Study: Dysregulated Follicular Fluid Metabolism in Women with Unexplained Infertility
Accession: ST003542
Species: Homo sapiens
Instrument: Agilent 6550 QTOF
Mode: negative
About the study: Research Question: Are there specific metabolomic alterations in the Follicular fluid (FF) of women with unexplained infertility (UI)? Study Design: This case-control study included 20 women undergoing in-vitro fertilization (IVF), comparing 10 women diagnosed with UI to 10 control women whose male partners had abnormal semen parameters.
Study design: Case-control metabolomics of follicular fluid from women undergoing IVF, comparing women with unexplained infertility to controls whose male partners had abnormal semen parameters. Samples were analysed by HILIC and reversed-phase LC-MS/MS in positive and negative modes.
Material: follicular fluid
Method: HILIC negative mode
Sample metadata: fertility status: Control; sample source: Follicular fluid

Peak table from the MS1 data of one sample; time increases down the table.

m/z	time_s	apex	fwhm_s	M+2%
158.9781	1206	5.7e2	28	-
138.8677	1206	4.2e2	33	-
239.9042	1206	3.1e2	8	-
202.1029	1206	2.7e2	4	-
230.9551	1207	7.0e2	59	-
200.9218	1207	5.8e2	32	-
119.9146	1207	4.2e2	13	-
315.8327	1208	8.9e2	35	-
188.8612	1208	5.6e2	13	-
212.8787	1208	3.5e2	10	-
206.9388	1209	6.4e2	42	-
206.9689	1209	4.5e2	12	-
222.8429	1214	8.8e2	87	-
130.0653	1215	5.3e2	12	-
133.0136	1215	4.8e2	16	-
132.8852	1216	7.3e2	10	-
230.8468	1216	6.2e2	63	-
151.9201	1216	4.8e2	15	-
183.9111	1216	3.3e2	23	-
265.8506	1217	7.9e2	26	-
228.8500	1217	7.6e2	12	-
130.9648	1217	5.1e2	12	-
171.0197	1217	4.4e2	27	-
256.8206	1217	4.2e2	9	-
198.9057	1218	8.3e2	26	-
187.8745	1218	6.3e2	19	-
180.9315	1219	5.5e2	11	-
317.0979	1219	4.6e2	67	-
127.0041	1219	4.1e2	7	-
138.9190	1220	7.0e2	33	-
247.0946	1220	6.9e2	19	-
281.0657	1220	5.4e2	15	-
190.8921	1220	3.3e2	11	-
256.7702	1220	3.0e2	6	-
425.6694	1221	3.8e2	24	-
192.9919	1221	3.5e2	8	-
184.9499	1223	6.9e2	54	-
134.8935	1223	5.2e2	40	-
230.8489	1223	5.0e2	11	-
249.0379	1223	4.3e2	20	-
246.9253	1223	4.1e2	16	-
313.0801	1223	3.5e2	12	-
154.9726	1225	5.9e2	13	-
267.8466	1225	4.3e2	36	-
310.8809	1225	3.5e2	26	-
143.8806	1226	1.0e3	11	-
228.8516	1226	6.2e2	13	-
144.9667	1227	8.5e2	13	-
418.6062	1227	5.0e2	23	-
249.8427	1227	4.9e2	15	-
120.9378	1227	4.9e2	8	-
182.9539	1227	4.6e2	23	-
196.9067	1228	8.0e2	33	-
212.8800	1228	4.1e2	13	-
228.9586	1228	3.9e2	15	-
158.8921	1229	7.3e2	51	-
204.9562	1229	5.4e2	7	-
196.9438	1229	5.3e2	21	-
206.9739	1229	5.2e2	11	-
110.9057	1229	4.6e2	16	-
319.0173	1229	4.3e2	15	-
611.0634	1229	4.1e2	37	-
121.0297	1229	4.1e2	6	-
168.9482	1230	8.1e2	144	-
217.8575	1230	7.9e2	5	-
150.8878	1230	5.5e2	13	-
261.8463	1230	4.1e2	11	-
124.9237	1230	3.7e2	12	-
311.8837	1230	3.3e2	6	-
150.9471	1231	3.8e2	8	-
306.0546	1231	3.3e2	13	-
132.8849	1232	6.9e2	8	-
220.8460	1232	6.6e2	39	-
152.8834	1232	4.9e2	8	-
354.9926	1233	1.1e3	39	-
156.9234	1233	7.0e2	9	-
203.8423	1233	4.7e2	33	-
312.8808	1235	9.6e2	87	-
283.2640	1235	6.2e2	28	-
339.0381	1235	5.2e2	24	-
134.8937	1235	3.7e2	12	-
256.8241	1235	3.7e2	19	-
165.9037	1235	3.3e2	11	-
281.0698	1237	7.5e2	48	-
170.9885	1237	4.7e2	20	-
189.8699	1238	4.4e2	24	-
180.9324	1238	4.3e2	6	-
208.9336	1238	3.9e2	10	-
453.0763	1238	3.1e2	10	-
217.8487	1239	8.9e2	14	-
165.8411	1239	7.4e2	50	-
183.9127	1239	4.8e2	41	-
247.8495	1240	7.6e2	48	-
313.8788	1240	2.8e2	8	-
126.8802	1241	4.2e2	42	-
256.9557	1242	4.2e2	31	-
246.9227	1242	3.8e2	14	-
296.9973	1242	3.1e2	14	-
210.9500	1243	6.8e2	16	-
279.8566	1243	4.6e2	39	-
185.8763	1244	8.8e2	61	-
182.9302	1244	4.3e2	41	-
116.9274	1245	9.4e2	73	-
217.8641	1245	9.1e2	18	-
363.0079	1245	6.5e2	16	-
230.8466	1245	5.5e2	18	-
119.9145	1245	4.4e2	28	-
154.9946	1245	3.9e2	13	-
137.0243	1245	2.7e2	11	-
281.0649	1247	3.2e2	10	-
208.8664	1250	6.5e2	14	-
220.8486	1250	6.4e2	19	-
148.9483	1250	3.9e2	12	-
220.8082	1250	2.9e2	11	-
344.9942	1251	6.3e2	15	-
204.9562	1251	3.7e2	8	-
180.9355	1251	3.2e2	4	-
190.8558	1251	2.6e2	6	-
229.8754	1252	5.5e2	14	-
418.6051	1252	4.7e2	33	-
317.8294	1254	6.0e2	49	-
182.9537	1254	4.9e2	7	-
112.9052	1254	4.8e2	7	-
228.9595	1254	4.6e2	43	-
156.9548	1254	3.8e2	20	-
206.9691	1255	6.0e2	10	-
230.9550	1255	5.9e2	13	-
130.9656	1255	5.6e2	36	-
120.9368	1255	4.5e2	6	-
283.2630	1256	6.1e2	14	-
136.9103	1256	5.0e2	10	-
163.0041	1256	4.4e2	13	-
180.9014	1256	3.5e2	11	-
143.8655	1257	7.8e2	84	-
361.0097	1257	5.8e2	10	-
230.9569	1259	5.6e2	8	-
124.9232	1259	5.0e2	18	-
263.8423	1259	4.2e2	9	-
146.0252	1259	2.9e2	8	-
185.8765	1261	6.1e2	11	-
155.8655	1261	3.0e2	9	-
229.8739	1262	9.2e2	17	-
180.9336	1262	4.9e2	8	-
198.9065	1263	9.8e2	29	-
249.8468	1264	8.6e2	29	-
158.9510	1264	4.0e2	6	-
166.9219	1265	8.8e2	28	-
177.0392	1265	3.7e2	13	-
121.0280	1265	3.1e2	9	-
262.7847	1265	3.0e2	4	-
217.8648	1266	8.3e2	18	-
132.9966	1266	7.4e2	15	-
416.6081	1266	4.5e2	85	-
361.0048	1266	3.7e2	6	-
339.0110	1266	3.0e2	8	-
200.9057	1267	4.5e2	5	-
146.9397	1267	4.5e2	12	-
135.8983	1268	5.5e2	20	-
216.9656	1269	7.0e2	12	-
171.0190	1269	4.8e2	36	-
172.8917	1269	3.7e2	8	-
247.8483	1271	7.6e2	23	-
152.9789	1271	7.3e2	15	-
196.9431	1271	6.1e2	48	-
216.9216	1273	8.4e2	10	-
158.8917	1273	6.4e2	34	-
136.9153	1273	5.4e2	31	-
200.9197	1273	4.0e2	10	-
146.0241	1273	3.8e2	9	-
314.8820	1274	6.4e2	12	-
146.9630	1274	6.4e2	78	-
217.8570	1274	6.0e2	16	-
361.0094	1274	4.9e2	11	-
185.8803	1274	4.9e2	12	-
318.0559	1274	4.4e2	15	-
611.1442	1274	3.2e2	7	-
279.8554	1275	3.9e2	24	-
206.9377	1276	8.7e2	73	-
184.9485	1276	6.0e2	16	-
180.9343	1276	4.3e2	14	-
263.8477	1276	3.7e2	8	-
310.8778	1277	4.1e2	9	-
116.9954	1277	3.5e2	11	-
172.8897	1278	7.0e2	5	-
126.9028	1278	3.5e2	16	-
209.8327	1279	1.1e3	63	-
220.8453	1279	8.0e2	30	-
156.9564	1279	4.6e2	10	-
283.2599	1280	5.3e2	9	-
274.8347	1280	4.0e2	10	-
190.8565	1281	5.2e2	33	-
143.8862	1283	1.1e3	15	-
250.8579	1283	6.2e2	33	-
182.9536	1283	5.0e2	23	-
163.0043	1283	4.8e2	13	-
267.8480	1283	4.0e2	18	-
129.8683	1283	3.5e2	10	-
215.8646	1285	7.9e2	9	-
265.8497	1285	7.7e2	53	-
130.9650	1285	5.5e2	12	-
